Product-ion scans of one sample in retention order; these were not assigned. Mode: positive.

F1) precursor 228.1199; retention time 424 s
#Product m/z	RA
199.0081	20.63
196.1734	9.29
187.8676	63.13
184.0695	19.20
156.9750	45.02
149.1204	6.46
141.8834	10.50
130.9046	52.59
123.1143	100.00
86.9535	21.89

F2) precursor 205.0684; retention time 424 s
#Product m/z	RA
188.9056	22.55
166.9751	4.26
166.0513	7.01
121.0051	14.39
103.0731	100.00
100.9769	3.74
100.9248	95.36
97.0508	3.73
96.9948	78.96

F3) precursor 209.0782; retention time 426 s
#Product m/z	RA
194.1111	1.19
194.0913	2.70
194.0694	2.90
194.0308	33.06
193.0832	21.78
187.0750	2.39
183.7803	4.18
169.0178	10.19
166.9892	2.62
166.9576	22.30
152.9034	5.24
151.9026	4.27
151.8298	3.09
141.1612	5.28
137.8734	4.57
132.9005	48.80
106.0734	21.61
104.9988	2.00
104.9560	35.94
81.0962	4.99
81.0612	1.21
81.0368	3.18
81.0001	100.00

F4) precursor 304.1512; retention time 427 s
#Product m/z	RA
269.9274	4.74
269.8959	29.93
268.8993	44.68
260.9887	28.34
259.8770	5.20
259.8056	86.43
251.0360	9.26
235.0156	28.49
231.8630	100.00
219.8819	3.51
219.8461	31.71
212.8471	52.78
202.9268	3.51
202.8607	74.07
176.0550	21.20
167.1887	3.15
164.0801	10.38
164.0530	54.98
162.0175	37.28
157.8735	30.93
128.0968	6.12
128.0523	73.34
87.0417	36.23
86.0564	10.45
86.0038	2.89
85.9626	90.97

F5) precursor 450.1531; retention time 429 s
#Product m/z	RA
433.2061	38.87
416.8599	3.95
416.7822	33.52
380.8636	16.30
380.8212	44.92
352.7588	55.22
348.0639	49.15
328.3073	83.89
277.8908	72.90
256.8494	11.32
243.9384	17.20
241.1602	9.94
200.9564	13.57
200.9348	25.73
198.1700	11.49
187.1087	22.14
175.0388	54.74
136.0607	41.38
86.9905	31.74
86.0395	25.32
76.0698	5.16
76.0187	100.00

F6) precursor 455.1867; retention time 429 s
#Product m/z	RA
455.1852	100.00
405.0773	22.24
379.9479	12.71
361.2800	2.76
361.2294	3.80
361.1720	48.88
355.8350	16.42
332.2783	44.38
319.2612	5.16
290.6878	2.87
211.1737	11.60
205.2453	22.09
194.9321	41.60

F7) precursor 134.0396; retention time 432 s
#Product m/z	RA
118.9814	1.70
118.9193	59.96
118.0627	14.56
92.8993	14.48
71.0674	43.73
67.9347	54.79
67.0283	14.21
61.0305	2.54
61.0086	12.61
60.9861	100.00

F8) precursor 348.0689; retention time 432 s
#Product m/z	RA
299.9886	13.90
294.3311	3.67
294.2949	31.35
294.1864	10.49
288.8932	26.90
266.8639	32.35
266.3300	53.22
223.9808	30.91
216.9362	4.78
213.9074	33.98
199.7731	4.24
136.1102	20.41
136.0618	100.00
121.9942	8.36
114.1204	5.11
114.0775	67.43
84.9598	42.75

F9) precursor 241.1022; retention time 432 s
#Product m/z	RA
205.8785	17.72
196.9143	39.18
194.8822	19.06
172.8577	56.54
165.8733	28.83
153.8081	6.11
144.9733	6.82
144.9550	10.04
144.9207	100.00
136.9276	29.22
101.0605	4.75
85.0630	16.05

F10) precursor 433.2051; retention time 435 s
#Product m/z	RA
429.0017	3.81
382.2435	7.09
369.9910	2.93
364.7764	61.38
345.9241	8.31
345.8815	52.83
341.7874	21.48
340.1982	9.12
319.2301	9.90
296.8373	27.91
291.2982	30.57
271.1233	5.41
270.9948	6.77
270.9635	45.78
246.8322	14.20
233.9888	54.44
164.0538	27.64
155.0685	100.00
111.0436	18.63

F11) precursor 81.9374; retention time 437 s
#Product m/z	RA
81.9359	100.00
70.9405	15.36

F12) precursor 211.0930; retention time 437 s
#Product m/z	RA
153.0933	10.79
152.9784	96.09
150.0983	41.58
126.9845	13.07
103.9171	21.44
91.0794	12.07
91.0536	100.00
80.9991	4.40
80.9464	59.57

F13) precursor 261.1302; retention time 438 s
#Product m/z	RA
217.9821	1.96
203.9159	18.43
191.9602	1.96
191.9380	3.18
191.8918	47.51
174.9388	12.88
170.9150	3.39
169.9632	23.28
135.0537	32.86
129.0608	3.59
129.0432	8.47
129.0320	8.82
128.9828	100.00
114.8922	10.93
102.0879	7.43
94.0641	36.72
81.9584	22.27

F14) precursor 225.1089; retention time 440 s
#Product m/z	RA
225.1068	52.39
185.8876	9.37
149.9089	33.42
147.9749	6.76
147.9559	3.24
147.9372	8.51
147.9063	89.26
141.0826	2.75
141.0395	8.75
140.9978	100.00
139.1225	2.92
136.0175	8.51
135.9972	42.58
100.0906	7.41
96.1211	3.48
96.0797	29.25
84.9732	25.51
80.9480	37.60

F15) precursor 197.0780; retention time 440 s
#Product m/z	RA
127.0251	4.31
126.9702	83.11
125.1153	18.55
121.1397	12.71
97.1230	3.45
97.1064	9.82
97.0134	3.08
97.0031	4.36
96.9594	95.56
95.9981	7.37
95.9690	100.00
72.9458	3.07

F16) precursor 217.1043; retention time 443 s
#Product m/z	RA
217.1028	100.00
199.7966	3.34
198.9934	3.04
198.9284	78.66
177.9655	3.28
156.1599	3.03
156.1373	18.60
135.8511	8.13
134.9098	48.80
115.1188	5.97
72.0968	9.92
72.0808	55.96
68.9792	10.78

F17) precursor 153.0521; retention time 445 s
#Product m/z	RA
98.0964	100.00
97.9310	28.08
86.9436	18.30
86.1057	14.00
86.0447	6.70
84.9364	23.90

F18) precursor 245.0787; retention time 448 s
#Product m/z	RA
223.2685	13.90
223.1386	15.39
222.8174	6.79
205.1454	12.71
181.2210	8.29
160.9456	3.46
160.9150	44.02
130.0633	35.42
99.0941	9.31
99.0523	100.00

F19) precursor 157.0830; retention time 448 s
#Product m/z	RA
132.0803	28.20
130.0636	33.35
117.1066	3.12
117.0560	26.54
116.0577	15.95
115.0809	3.25
115.0527	30.71
113.9636	7.10
104.0722	2.92
104.0514	18.23
91.0523	24.82
86.0183	12.37
73.0226	4.19
72.9861	100.00
72.9365	91.55
63.0034	4.10

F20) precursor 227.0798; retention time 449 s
#Product m/z	RA
184.0645	76.61
169.8554	3.88
169.8379	10.44
150.9305	12.59
136.9305	100.00
124.1079	1.93
112.0799	4.21
112.0441	20.42
90.9327	2.43
90.9005	12.59
84.9583	43.65

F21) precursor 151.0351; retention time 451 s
#Product m/z	RA
111.9440	22.25
111.9209	3.97
110.0086	7.99
104.9560	19.86
88.0210	3.76
87.9946	29.83
72.9370	42.68
71.0143	3.32
70.9792	100.00
69.9814	37.13
68.9823	51.12
68.9588	1.87
68.9303	14.18
68.0153	14.98
66.0161	20.43
64.9254	20.90

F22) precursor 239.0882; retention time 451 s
#Product m/z	RA
223.1150	92.24
199.0033	4.16
198.9284	79.83
196.9033	18.02
194.0718	6.74
180.9260	100.00
153.0235	25.20
95.9233	17.48

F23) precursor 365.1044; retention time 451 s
#Product m/z	RA
365.1011	6.81
351.2501	47.90
313.2418	5.93
301.8388	22.20
270.8125	31.47
247.1280	3.81
247.0602	48.83
236.9084	5.22
236.8520	74.90
216.0523	60.16
203.0492	40.82
198.2334	16.35
184.1699	26.05
156.0208	8.71
155.9838	100.00
152.1386	14.11
152.0553	44.38
130.0626	16.48
108.0409	29.71

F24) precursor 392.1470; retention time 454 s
#Product m/z	RA
376.3692	15.67
375.1141	15.06
302.7580	11.27
269.1236	9.25
268.9955	10.85
246.0995	17.74
227.1117	71.97
216.8504	55.18
155.0665	14.58
130.9158	5.19
119.0898	3.76
119.0326	92.04
117.0765	10.20
117.0377	100.00

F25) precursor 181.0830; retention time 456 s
#Product m/z	RA
136.9688	2.08
133.9046	2.44
122.9467	4.49
121.0384	2.18
108.9751	2.58
103.0503	2.56
101.9496	5.95
100.9315	22.05
98.9711	4.35
97.9684	100.00
97.9355	2.48
96.9375	3.78
95.9728	10.17
84.9580	2.71

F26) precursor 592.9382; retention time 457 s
#Product m/z	RA
577.1556	7.94
560.9065	16.52
549.7007	9.97
537.6313	26.68
501.2088	8.76
500.1734	7.96
453.8591	11.84
453.8348	15.14
453.7858	100.00
371.2308	11.52
370.0780	12.57
339.1493	3.30
339.0766	49.51
328.3637	5.94
217.0672	42.53
136.0602	36.04
97.0853	4.64
97.0511	15.80
97.0293	74.80

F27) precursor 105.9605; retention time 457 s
#Product m/z	RA
92.1016	4.11
92.0916	7.83
92.0502	85.94
87.9365	26.07
80.0439	11.72
67.9342	17.44
65.9837	3.30
65.9415	100.00
65.0604	9.84
65.0372	94.48

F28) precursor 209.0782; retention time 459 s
#Product m/z	RA
169.0130	39.87
151.0718	50.83
140.9563	38.18
139.0906	24.85
120.9499	21.28
120.9056	41.02
98.9948	6.70
98.9760	43.43
94.9662	100.00
88.1255	6.19
60.0854	4.69
60.0532	69.53

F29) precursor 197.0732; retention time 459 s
#Product m/z	RA
180.9675	4.79
180.9166	83.94
167.0335	2.13
166.9931	5.64
166.9596	42.65
160.8376	5.11
157.1462	12.23
156.8897	4.54
156.8633	38.55
140.9123	22.53
138.9650	17.46
138.9185	55.47
122.9663	16.03
114.0088	5.39
113.9629	100.00
106.9877	91.85
97.1093	10.36
96.9589	10.69
84.9583	5.55
84.1063	11.52
84.0760	2.34
84.0437	40.50
72.9365	56.05

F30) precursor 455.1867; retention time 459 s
#Product m/z	RA
455.1885	92.04
396.7245	57.71
395.8090	5.17
395.7538	53.56
377.8252	17.19
321.3659	17.91
318.7905	29.57
294.3312	27.64
282.8624	100.00
239.9020	15.54
136.0606	34.16
131.9270	42.72
130.0869	16.93

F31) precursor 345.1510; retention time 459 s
#Product m/z	RA
291.8529	10.66
290.9334	46.83
288.8384	33.50
288.7527	3.38
287.7899	14.47
278.8649	54.98
257.0692	21.67
246.1306	60.60
239.1855	25.95
226.8986	3.61
226.8306	97.17
202.9651	5.98
202.9281	71.39
184.1174	16.48
184.0951	49.17
183.2028	6.59
183.1833	8.78
183.1432	100.00
164.8890	4.26
164.8555	15.75
164.8321	93.65
136.1065	10.69
136.0637	99.02
97.0528	7.91
97.0278	95.90
92.9793	16.35
80.9465	49.17

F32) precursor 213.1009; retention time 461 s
#Product m/z	RA
174.8324	35.72
148.8185	12.79
122.1171	3.12
122.0690	83.54
97.0006	2.93
96.9597	78.12
84.9585	100.00

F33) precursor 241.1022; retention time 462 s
#Product m/z	RA
179.9875	40.92
176.8837	90.43
173.9291	3.82
173.8967	11.90
173.8612	93.07
142.0827	27.76
140.0844	5.62
140.0515	19.35
140.0300	75.05
131.0325	7.67
105.0660	5.72
105.0311	78.22
80.9492	13.81
80.9313	100.00
74.9695	3.78
74.9313	82.37

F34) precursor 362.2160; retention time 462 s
#Product m/z	RA
344.2571	8.64
300.8545	33.69
290.8459	52.15
281.2638	4.66
281.1768	13.15
277.0211	12.01
261.7142	24.12
254.9049	79.44
237.9612	50.73
228.7737	23.34
206.9833	26.27
196.8514	8.15
151.1352	32.28
140.8701	100.00
112.9138	13.32
108.8614	19.60
102.0895	7.24

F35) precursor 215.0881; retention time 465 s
#Product m/z	RA
215.0859	3.99
199.0351	2.52
198.9787	2.29
198.9266	68.95
189.2145	16.22
188.9736	20.19
176.9629	29.71
175.9024	17.96
175.8656	100.00
172.0641	2.41
172.0208	62.11
157.0228	74.27
152.9126	34.89
111.0771	4.42
111.0452	54.64
96.9414	7.81
96.9251	34.50
85.0926	4.59
85.0638	73.78
84.9958	8.75
84.9598	81.10
72.9358	48.12

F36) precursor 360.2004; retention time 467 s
#Product m/z	RA
360.1991	40.38
357.0566	2.07
345.0414	4.81
319.1245	5.26
314.8403	22.67
286.1261	15.15
282.8711	1.69
282.8245	12.67
261.1966	1.09
261.1123	34.23
261.0300	6.66
260.2978	4.58
260.1855	3.22
260.1121	100.00
252.8455	9.73
251.2850	3.26
246.1316	4.58
238.0691	1.94
238.0378	12.24
221.0801	6.31
220.1127	4.39
220.0787	44.58
205.0584	22.90
202.0645	10.19
173.1039	1.36
173.0549	24.72
160.9347	3.23
160.8992	24.73
154.1405	1.73
154.0856	21.04
144.1133	2.67
144.0614	34.91
102.1160	1.87
102.0896	28.32
85.0822	4.80
85.0632	26.76

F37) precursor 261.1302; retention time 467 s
#Product m/z	RA
261.1289	45.21
247.7761	22.20
237.1600	5.69
232.8685	16.42
203.2609	2.25
183.0596	5.62
183.0325	35.55
176.9891	6.60
176.9601	2.52
176.8990	48.68
174.9396	2.08
174.8799	53.96
135.1018	2.53
135.0544	43.09
84.9995	4.52
84.9598	100.00
84.0808	3.15
84.0441	49.93

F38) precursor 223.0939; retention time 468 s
#Product m/z	RA
195.8724	31.30
168.1461	2.43
168.1068	42.55
152.0194	2.99
151.9217	100.00
150.1838	8.19
150.0468	9.55
149.1373	6.62
145.0194	20.57
143.0600	7.28
140.9095	54.79
137.9628	36.87
136.1141	8.69
135.8695	47.00
101.0358	3.44
100.9894	87.06
68.9237	9.20

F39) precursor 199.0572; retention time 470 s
#Product m/z	RA
182.1355	13.38
180.9688	4.00
180.9183	71.97
166.9537	3.74
138.9587	16.98
138.1120	4.29
138.0618	58.94
126.0783	8.92
119.0264	5.96
113.9629	65.48
111.0989	3.74
106.0639	29.42
103.9062	8.91
102.0925	100.00
97.9623	43.19
69.9516	2.64
62.0595	44.04

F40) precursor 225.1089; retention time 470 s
#Product m/z	RA
156.9478	2.69
156.9260	4.34
156.8883	69.04
153.9070	43.07
153.0896	36.50
149.0963	40.38
145.9084	40.31
142.9697	8.51
142.9372	92.63
140.9587	3.71
140.9380	6.89
140.9146	19.89
140.8930	100.00
126.9822	34.99
99.0429	20.25

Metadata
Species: Homo sapiens
Acquired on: 6540 Q-TOF LC/MS
Treatment: IL-12/IL-18 plus anti-CD3/CD28
Time: 16 h
Material: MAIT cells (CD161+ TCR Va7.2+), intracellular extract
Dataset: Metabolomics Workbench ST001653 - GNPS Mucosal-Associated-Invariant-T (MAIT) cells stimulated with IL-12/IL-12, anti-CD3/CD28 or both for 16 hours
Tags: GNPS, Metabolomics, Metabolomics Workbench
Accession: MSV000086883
